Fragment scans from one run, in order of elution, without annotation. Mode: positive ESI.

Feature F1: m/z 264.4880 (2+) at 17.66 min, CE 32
227.4515 (999), 234.4592 (406), 236.4564 (358), 227.9519 (253), 234.9607 (184), 220.4436 (176), 243.4654 (171), 146.9739 (165), 236.9558 (157), 229.4488 (146), 74.9372 (116), 128.9639 (112), 289.9162 (110), 210.8800 (105), 57.9348 (104), 96.9375 (102), 209.8789 (95), 208.8845 (92), 206.8678 (80), 72.9372 (72), 249.9623 (60), 80.9474 (59), 135.9705 (58), 90.9765 (57), 102.9481 (55), 218.9517 (55), 203.8797 (53), 99.0798 (50), 220.9451 (50), 201.8653 (49), 106.9594 (48), 114.9477 (47), 241.8591 (46), 124.9702 (45), 243.9673 (45), 224.8799 (44)

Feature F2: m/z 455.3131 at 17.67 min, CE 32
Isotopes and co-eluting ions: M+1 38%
455.3160 (999), 184.0737 (39), 329.1753 (39), 203.8794 (35), 411.8659 (35), 202.8721 (27)

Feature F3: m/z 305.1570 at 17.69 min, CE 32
305.1579 (999), 220.8840 (506), 218.8680 (383), 202.8732 (306), 219.8748 (151), 290.9629 (140), 201.8653 (126), 67.9350 (109), 203.8797 (101), 234.8991 (89), 51.9403 (71), 242.9046 (67), 221.8835 (53), 216.8898 (52), 230.8659 (39), 84.9378 (38), 217.8575 (31), 102.9489 (27), 277.8520 (27), 232.8820 (24), 185.8706 (21)

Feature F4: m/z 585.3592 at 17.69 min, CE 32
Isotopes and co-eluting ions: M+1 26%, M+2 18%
302.8186 (999), 187.2558 (681), 51.7303 (603), 62.6128 (593)

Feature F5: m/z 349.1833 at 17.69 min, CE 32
349.1828 (999), 320.9613 (50), 272.9840 (50), 218.8919 (41), 302.9457 (40), 200.8788 (35), 216.8730 (26), 139.0146 (18), 338.9674 (11), 80.9484 (10), 339.0649 (8)

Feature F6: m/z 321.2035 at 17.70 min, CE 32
206.8886 (999), 306.9402 (852), 222.8825 (763), 204.8721 (552), 188.8789 (453), 220.8708 (423), 221.8816 (230), 70.9418 (216), 84.9375 (206), 289.1807 (191), 72.9372 (181), 250.8810 (181), 218.8896 (173), 232.8682 (171), 288.9327 (168), 246.8826 (145), 205.8811 (145), 200.8864 (140), 82.9433 (128), 292.9517 (127), 236.8994 (120), 80.9483 (117), 234.8812 (113), 202.8829 (110), 307.9402 (102), 102.9486 (96), 163.0083 (96), 248.9013 (93), 51.9402 (92), 67.9354 (84), 104.1078 (72)

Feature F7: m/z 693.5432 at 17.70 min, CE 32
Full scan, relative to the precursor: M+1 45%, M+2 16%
693.5435 (999), 184.0735 (261), 185.0782 (45), 77.0546 (37), 341.3070 (24), 353.2445 (23), 77.0654 (20), 86.0964 (19), 184.1088 (16), 125.0004 (13), 302.7936 (12)

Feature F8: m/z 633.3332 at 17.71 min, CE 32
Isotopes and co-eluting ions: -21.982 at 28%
347.1188 (999), 196.9418 (305), 419.1395 (175), 265.2719 (151), 264.2689 (133), 633.3425 (91), 148.9753 (78), 178.9305 (70), 266.2731 (68), 587.3253 (63), 201.0419 (58), 329.1048 (46), 379.1447 (42)

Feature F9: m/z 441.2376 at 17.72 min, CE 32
315.1556 (999), 176.9930 (521), 171.0058 (205), 432.3184 (183), 244.2626 (167)

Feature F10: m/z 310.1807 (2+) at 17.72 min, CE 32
209.8842 (999), 295.9550 (999), 149.9861 (759), 208.8822 (598), 191.8759 (598), 263.9771 (493), 72.9374 (457), 57.0703 (391), 207.8719 (355), 348.1152 (293), 225.8817 (256), 277.9458 (232), 218.8678 (225), 71.0857 (213), 281.9947 (203), 225.0408 (203), 347.1157 (196), 237.8810 (196), 192.8786 (185), 52.3298 (180), 294.9582 (175), 253.8692 (166), 96.5655 (154), 101.3666 (154), 54.7125 (134)

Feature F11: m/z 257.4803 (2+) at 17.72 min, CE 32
210.9727 (999), 180.9622 (753), 196.9557 (703), 202.8871 (473), 194.9779 (433), 125.0272 (373), 217.8828 (366), 218.8835 (319), 224.9880 (280), 227.4521 (237), 219.8808 (205), 199.8742 (179), 182.9428 (159), 225.0739 (157), 87.0817 (156), 203.8854 (154), 236.4585 (153), 146.9742 (150), 228.9833 (131), 214.9679 (130), 200.8972 (123), 220.8841 (117), 80.9480 (100), 166.9446 (99), 216.8810 (94), 180.0843 (91), 113.9480 (86), 137.0480 (85)

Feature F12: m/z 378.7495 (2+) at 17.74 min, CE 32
97.0282 (999), 85.0285 (753), 57.0702 (648), 264.2676 (599), 349.9066 (562), 177.9664 (476), 378.7483 (447), 145.0502 (435), 127.0391 (364), 256.2652 (348), 236.9906 (346), 69.0336 (334), 373.2042 (312), 71.0856 (305), 237.9881 (287), 350.4077 (251), 87.0440 (192), 81.0702 (191), 350.1620 (191), 95.0857 (189), 184.0275 (163), 371.2059 (158), 85.1007 (144), 347.1656 (142), 328.1953 (135), 99.0441 (135), 329.1995 (133), 546.4197 (133), 491.3609 (130), 91.0404 (127), 547.4138 (127), 340.8999 (122), 297.9565 (120), 279.9429 (119), 234.9905 (118), 370.2150 (114)

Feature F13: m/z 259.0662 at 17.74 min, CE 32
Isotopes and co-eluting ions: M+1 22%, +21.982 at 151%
215.0401 (999), 245.0506 (987), 185.0299 (295), 219.8759 (157), 218.8676 (155), 197.0292 (131), 167.0186 (102), 201.8668 (80), 227.0487 (79), 201.0245 (65), 203.8820 (45), 213.0270 (43), 67.9353 (43), 183.0167 (42), 231.0382 (41)

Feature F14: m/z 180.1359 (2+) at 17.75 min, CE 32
145.9667 (999), 127.9562 (459), 163.9772 (429), 133.9774 (301), 151.9874 (220), 149.0233 (158), 83.9299 (152), 159.9822 (140), 144.9589 (117), 119.9643 (98), 163.0383 (97), 134.9777 (96), 120.9795 (91), 93.9460 (87), 149.9728 (87), 177.9932 (87), 84.9596 (82), 137.9728 (81), 67.9347 (78), 106.9805 (75), 134.9548 (74), 91.9665 (72), 115.9674 (67), 104.9482 (63), 106.9639 (62), 102.9684 (57), 101.9408 (55), 51.9407 (53), 132.9590 (50), 148.9754 (49), 146.9680 (45), 121.9415 (44), 75.9357 (43), 105.9827 (43), 181.9872 (42)

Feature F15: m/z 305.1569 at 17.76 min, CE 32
305.1581 (999), 220.8838 (489), 218.8682 (425), 202.8734 (370), 290.9628 (152), 201.8656 (144), 219.8758 (144), 67.9350 (132), 203.8802 (115), 51.9402 (82), 242.9040 (75), 234.8998 (70), 216.8905 (56), 221.8848 (52), 84.9379 (45), 217.8561 (40), 272.9515 (40), 230.8646 (38), 102.9488 (33), 184.8633 (28), 232.8834 (23), 291.9623 (22), 68.9427 (22), 200.8580 (22), 183.8577 (21)

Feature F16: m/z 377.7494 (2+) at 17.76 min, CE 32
349.4061 (999), 349.9083 (833), 328.1971 (408), 340.4061 (345), 356.4180 (338), 296.9542 (330), 234.9919 (298), 278.9435 (293), 316.9595 (270), 340.9034 (248), 332.1774 (235), 256.2621 (228), 350.4070 (226), 370.2044 (221), 321.3767 (214), 328.4004 (211), 57.0702 (203), 202.8716 (200), 358.4140 (195), 337.4101 (191), 302.7861 (166), 298.9511 (164), 350.1601 (151), 314.9655 (147), 260.9317 (144), 328.9034 (143), 356.9122 (134), 347.9114 (131), 97.0286 (124), 71.0859 (122), 81.0693 (122), 174.9692 (119), 218.8669 (111), 347.4151 (110), 348.9108 (106), 132.9583 (101)

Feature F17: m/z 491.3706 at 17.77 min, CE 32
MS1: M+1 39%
491.3751 (999), 252.2689 (87), 80.9482 (60), 90.9771 (47), 82.9448 (34), 135.9141 (32), 218.9213 (30), 425.0363 (30), 316.7413 (29), 109.0838 (27)

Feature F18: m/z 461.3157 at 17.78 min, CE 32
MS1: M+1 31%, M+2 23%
425.3389 (999), 461.3153 (714)

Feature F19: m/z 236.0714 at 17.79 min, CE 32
107.9615 (999), 174.0065 (711), 125.9713 (304), 176.0230 (291), 175.9986 (256), 207.9640 (251), 130.9431 (218), 51.9404 (193), 189.9564 (189), 127.9677 (186), 83.9296 (184), 108.9592 (168), 105.0333 (147), 80.9477 (138), 101.9403 (124), 82.9445 (120), 106.9624 (117), 119.9505 (105), 118.9431 (103), 193.9936 (101), 208.0472 (99), 121.9781 (92), 106.9443 (88), 89.9510 (86), 144.9588 (86), 67.9347 (86), 104.9485 (84), 181.9261 (80), 225.9811 (80), 221.9521 (76), 147.9900 (75), 75.9357 (74), 86.0962 (71), 190.0377 (71), 192.9201 (69), 146.0118 (66)

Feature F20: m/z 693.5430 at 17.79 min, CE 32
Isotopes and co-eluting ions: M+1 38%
693.5450 (999), 184.0740 (62), 353.2480 (41), 341.3020 (37), 80.9477 (37), 409.2772 (32), 77.0561 (26), 95.0843 (22)

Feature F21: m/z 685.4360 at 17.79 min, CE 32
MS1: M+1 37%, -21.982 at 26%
685.4326 (999), 184.0744 (87), 264.2671 (31), 265.2742 (24), 86.0965 (16), 80.9475 (16), 322.0308 (12), 253.2697 (10), 227.2228 (10)

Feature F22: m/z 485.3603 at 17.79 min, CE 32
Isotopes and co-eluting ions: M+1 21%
485.3675 (999), 219.0638 (186), 313.9587 (110), 80.9479 (62), 467.3534 (53), 423.7160 (39), 160.0890 (37), 177.0139 (36), 456.9294 (36), 53.9260 (35)

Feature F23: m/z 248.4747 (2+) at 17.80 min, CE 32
227.4510 (999), 159.0654 (841), 188.0228 (658), 236.4586 (470), 234.0290 (469), 233.1538 (456), 147.9903 (418), 220.4440 (416), 146.9743 (328), 189.0073 (325), 186.0056 (293), 99.0439 (266), 229.4511 (253), 289.9158 (248), 220.0383 (242), 236.9578 (219), 227.9521 (216), 115.0757 (203), 220.9445 (186), 145.9675 (169), 193.9942 (166), 189.9402 (165), 96.9378 (164), 188.0894 (163), 172.9789 (161), 204.9989 (160), 88.5382 (158), 120.9801 (146), 133.5910 (141), 52.4429 (139), 116.3619 (138)

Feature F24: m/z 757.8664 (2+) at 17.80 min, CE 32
184.0736 (999), 598.8918 (102), 757.8706 (60), 125.0001 (49), 612.9070 (41)

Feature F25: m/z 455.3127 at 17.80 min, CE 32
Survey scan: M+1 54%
455.3180 (999), 80.9480 (73), 184.0726 (39), 203.8803 (38), 393.8594 (36), 399.8139 (36), 216.2715 (33)

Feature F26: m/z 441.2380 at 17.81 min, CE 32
315.1556 (999), 176.9921 (694), 171.0066 (209), 80.9476 (129)

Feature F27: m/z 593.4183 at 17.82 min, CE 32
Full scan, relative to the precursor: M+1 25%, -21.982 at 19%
593.4178 (999), 211.0941 (73), 405.3195 (36), 278.0515 (36), 80.9478 (34), 65.9313 (34), 357.2051 (33), 197.7646 (28), 63.0275 (23)

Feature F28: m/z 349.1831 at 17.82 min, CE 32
349.1829 (999), 272.9826 (75), 320.9618 (59), 302.9498 (46), 218.8918 (43), 216.8724 (37), 200.8781 (36), 139.0149 (20), 80.9479 (16), 82.9439 (14), 102.9478 (9), 64.9774 (9), 51.9400 (7)

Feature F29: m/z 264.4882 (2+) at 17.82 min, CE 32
227.4514 (999), 236.4574 (446), 234.4590 (429), 227.9518 (297), 220.4439 (243), 146.9741 (163), 289.9189 (144), 236.9564 (143), 234.9607 (127), 74.9376 (122), 243.4657 (118), 96.9378 (112), 243.9654 (107), 210.8793 (87), 229.4499 (82), 220.9442 (78), 57.9350 (75), 218.4491 (67), 128.9653 (67), 72.9374 (66), 229.9545 (62), 241.8623 (60), 208.8837 (56), 206.8698 (53), 249.8713 (52), 209.8762 (52), 218.9522 (52), 203.8817 (51), 226.9551 (49), 80.9482 (47), 99.0810 (43), 144.9581 (40)

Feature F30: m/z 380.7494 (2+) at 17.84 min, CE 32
184.0732 (999), 371.7452 (302), 86.0965 (139), 371.2434 (137), 100.1124 (124), 259.0007 (116), 372.2488 (114), 293.1523 (102), 294.1545 (99), 380.7498 (99), 124.9997 (79), 370.7364 (71), 496.2443 (66), 104.1067 (62), 300.1570 (50), 293.6553 (49), 57.0702 (45), 264.2682 (44)

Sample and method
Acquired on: Thermo Q Exactive HF-X Orbitrap
Sample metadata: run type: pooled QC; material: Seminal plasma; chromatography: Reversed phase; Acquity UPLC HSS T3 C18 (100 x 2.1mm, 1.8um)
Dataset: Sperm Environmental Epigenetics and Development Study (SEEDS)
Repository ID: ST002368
